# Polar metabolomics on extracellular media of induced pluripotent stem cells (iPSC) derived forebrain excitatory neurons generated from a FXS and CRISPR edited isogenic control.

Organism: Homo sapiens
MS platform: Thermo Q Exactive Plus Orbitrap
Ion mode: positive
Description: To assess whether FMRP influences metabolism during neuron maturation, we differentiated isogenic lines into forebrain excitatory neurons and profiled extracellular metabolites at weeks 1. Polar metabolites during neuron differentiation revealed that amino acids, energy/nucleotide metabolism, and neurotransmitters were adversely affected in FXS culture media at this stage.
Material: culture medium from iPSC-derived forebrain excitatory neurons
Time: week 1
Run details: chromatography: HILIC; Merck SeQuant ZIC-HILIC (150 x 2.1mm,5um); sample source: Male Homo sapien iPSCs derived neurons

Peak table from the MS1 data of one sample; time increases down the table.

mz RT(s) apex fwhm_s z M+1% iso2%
127.050 395 1.9e5 19 - - -
221.092 395 1.6e5 19 - - -
195.121 395 1.5e5 50 - - -
213.123 395 1.2e5 37 - - -
260.113 395 1.1e5 11 - - -
315.062 395 9.7e4 9 - - -
400.244 395 9.6e4 23 - - -
288.191 395 9.5e4 13 - - -
79.042 397 4.7e5 37 - - -
76.095 397 4.6e5 14 - - -
298.161 397 3.6e5 14 1 21 -
156.077 397 3.2e5 42 - - -
313.067 397 2.3e5 11 - - -
222.097 397 1.9e5 13 - - -
257.057 397 1.1e5 7 - - -
313.124 397 9.0e4 6 - - -
329.102 397 6.3e4 9 - - -
291.085 398 4.8e5 11 - - -
96.081 398 4.1e5 14 - - -
238.086 398 3.3e5 13 - - -
278.123 398 3.0e5 16 - - -
222.108 398 2.4e5 14 - - -
256.059 398 1.8e5 13 - - -
293.080 398 1.7e5 10 - - -
301.111 398 1.2e5 13 - - -
272.020 398 1.2e5 13 - - -
277.191 398 1.0e5 16 - - -
203.223 398 8.8e4 37 - - -
72.085 400 3.5e5 7 - - -
196.058 400 3.1e5 16 - - -
347.074 400 1.1e5 11 - - -
117.068 401 4.5e5 7 - - -
188.092 401 2.5e5 13 - - -
139.123 401 1.9e5 22 - - -
190.144 401 1.2e5 17 - - -
218.040 402 4.8e5 21 - - -
364.100 402 3.1e5 10 - - -
257.147 402 2.7e5 26 - - -
312.123 402 1.7e5 6 - - -
92.037 404 4.5e5 20 - - -
182.092 404 3.0e5 16 - - -
330.115 404 2.2e5 16 - - -
179.154 404 1.4e5 17 - - -
365.104 404 1.4e5 11 - - -
99.092 404 1.1e5 24 - - -
70.061 405 3.5e5 20 - - -
352.098 405 1.5e5 10 - - -
119.079 407 2.6e5 21 - - -
386.082 407 1.2e5 11 - - -
390.148 410 4.5e5 14 - - -
246.095 410 2.3e5 9 - - -
98.060 411 4.8e5 21 - - -
283.070 411 4.8e5 10 - - -
483.230 412 3.0e5 14 - - -
193.095 412 1.9e5 19 - - -
402.117 412 1.8e5 10 - - -
70.047 412 1.1e5 11 - - -
327.158 414 3.9e5 31 - - -
309.035 414 3.8e5 13 - - -
297.079 414 2.9e5 16 - - -
311.110 414 2.8e5 16 - - -
499.207 414 2.6e5 16 - - -
287.053 414 2.5e5 9 - - -
294.130 414 2.4e5 13 - - -
434.176 414 2.3e5 11 - - -
116.681 414 2.2e5 20 - - -
240.588 414 1.9e5 10 - - -
70.085 414 1.5e5 17 - - -
155.557 415 2.8e5 11 - - -
450.154 415 2.5e5 14 - - -
115.465 415 2.2e5 17 - - -
116.049 417 4.6e5 16 - - -
226.045 417 4.6e5 20 - - -
74.079 417 3.2e5 18 - - -
166.058 418 3.7e5 13 - - -
355.146 418 3.2e5 13 - - -
371.123 418 2.9e5 21 - - -
188.101 420 3.6e5 9 - - -
95.050 420 3.0e5 17 - - -
142.086 420 2.6e5 24 - - -
486.187 420 2.2e5 9 - - -
70.071 420 1.9e5 10 - - -
473.165 421 3.8e5 16 - - -
501.165 421 2.0e5 10 - - -
118.123 421 1.9e5 19 - - -
184.060 421 1.8e5 14 - - -
252.048 421 1.3e5 22 - - -
277.062 421 1.1e5 13 - - -
116.088 422 3.3e5 11 - - -
118.065 422 2.2e5 27 - - -
116.092 422 1.8e5 9 - - -
451.183 424 4.6e5 19 - - -
143.082 424 2.4e5 37 - - -
457.201 424 2.3e5 14 - - -
84.045 424 2.3e5 16 - - -
190.123 424 1.2e5 22 - - -
116.112 425 2.0e5 6 - - -
121.065 425 1.0e5 10 - - -
147.113 427 4.5e5 59 - - -
84.081 427 2.2e5 88 - - -
155.118 427 1.3e5 29 - - -
125.082 427 1.1e5 190 - - -
446.167 427 9.7e4 12 - - -
284.135 427 9.4e4 6 - - -
193.108 427 7.5e4 26 - - -
225.131 428 3.5e5 150 - - -
129.102 428 2.6e5 85 - - -
109.076 428 1.8e5 17 - - -
89.071 428 9.8e4 17 - - -
223.075 428 8.4e4 17 - - -
232.118 430 1.6e5 55 - - -
212.105 430 9.0e4 20 - - -
137.107 430 7.9e4 16 - - -
82.066 430 5.9e4 55 - - -
219.059 430 5.7e4 13 - - -
163.133 430 5.4e4 10 - - -
166.123 430 5.2e4 38 - - -
123.092 431 1.1e5 6 - - -
222.112 431 1.1e5 26 - - -
205.097 431 9.3e4 23 - - -
179.154 432 1.6e5 20 - - -
186.124 432 1.1e5 55 - - -
200.027 432 8.5e4 12 - - -
97.992 434 3.6e5 26 - - -
172.097 434 3.4e5 35 - - -
164.067 434 2.9e5 29 - - -
146.980 434 1.5e5 22 - - -
162.092 434 1.5e5 14 - - -
136.087 434 1.4e5 171 - - -
333.169 434 1.2e5 10 - - -
366.116 434 1.2e5 9 - - -
118.082 434 1.1e5 7 - - -
158.986 434 9.8e4 25 - - -
120.091 434 9.5e4 51 - - -
149.082 434 9.4e4 10 - - -
188.128 434 6.8e4 20 - - -
187.144 434 6.3e4 19 - - -
154.134 434 6.3e4 9 - - -
218.025 434 5.2e4 9 - - -
139.988 434 5.1e4 22 - - -
105.070 434 4.9e4 26 - - -
100.051 434 4.5e4 9 - - -
288.192 434 4.5e4 19 - - -
157.076 434 3.9e4 35 - - -
75.094 434 2.5e4 7 - - -
128.954 435 4.5e5 16 - - -
344.134 435 1.9e5 12 - - -
137.082 435 1.2e5 32 - - -
162.178 435 1.2e5 14 - - -
162.134 435 1.2e5 12 - - -
316.046 435 7.7e4 16 - - -
173.092 435 6.7e4 10 - - -
202.921 435 5.5e4 12 - - -
308.134 435 5.2e4 13 - - -
234.149 435 3.8e4 30 - - -
160.116 435 3.7e4 13 - - -
111.092 437 4.2e5 42 - - -
102.092 437 3.7e5 16 - - -
218.102 437 3.5e5 42 - - -
163.110 437 3.4e5 13 - - -
150.077 437 9.9e4 26 - - -
208.133 437 8.6e4 68 - - -
184.095 437 8.4e4 17 - - -
122.006 437 7.5e4 12 - - -
221.074 437 7.1e4 14 - - -
143.118 437 6.5e4 66 - - -
315.048 437 6.4e4 19 - - -
138.103 437 5.5e4 23 - - -
191.093 437 4.8e4 36 - - -
164.093 437 4.4e4 35 - - -
275.175 437 3.3e4 10 - - -
200.068 438 1.7e5 9 - - -
224.113 438 1.5e5 14 - - -
213.123 438 1.4e5 25 - - -
87.092 438 1.3e5 51 - - -
127.123 438 1.3e5 59 - - -
405.199 438 9.2e4 25 - - -
400.244 438 7.8e4 85 - - -
199.087 438 7.5e4 19 - - -
186.944 438 7.2e4 9 - - -
157.988 438 7.2e4 23 - - -
162.929 438 6.7e4 9 - - -
201.123 438 6.6e4 14 - - -
275.091 438 6.3e4 27 - - -
167.093 438 6.3e4 49 - - -
144.927 438 6.0e4 16 - - -
186.149 438 5.7e4 39 - - -
96.958 438 4.5e4 12 - - -
120.093 438 4.3e4 20 - - -
180.044 438 4.1e4 17 - - -
124.059 438 3.8e4 19 - - -
156.991 440 1.8e5 27 - - -
118.091 440 1.4e5 19 - - -
141.051 440 1.2e5 26 - - -
147.022 440 9.8e4 14 - - -
146.165 440 5.7e4 10 - - -
416.373 440 4.7e4 25 - - -
120.972 440 4.6e4 13 - - -
180.113 440 4.5e4 32 - - -
159.100 440 4.3e4 25 - - -
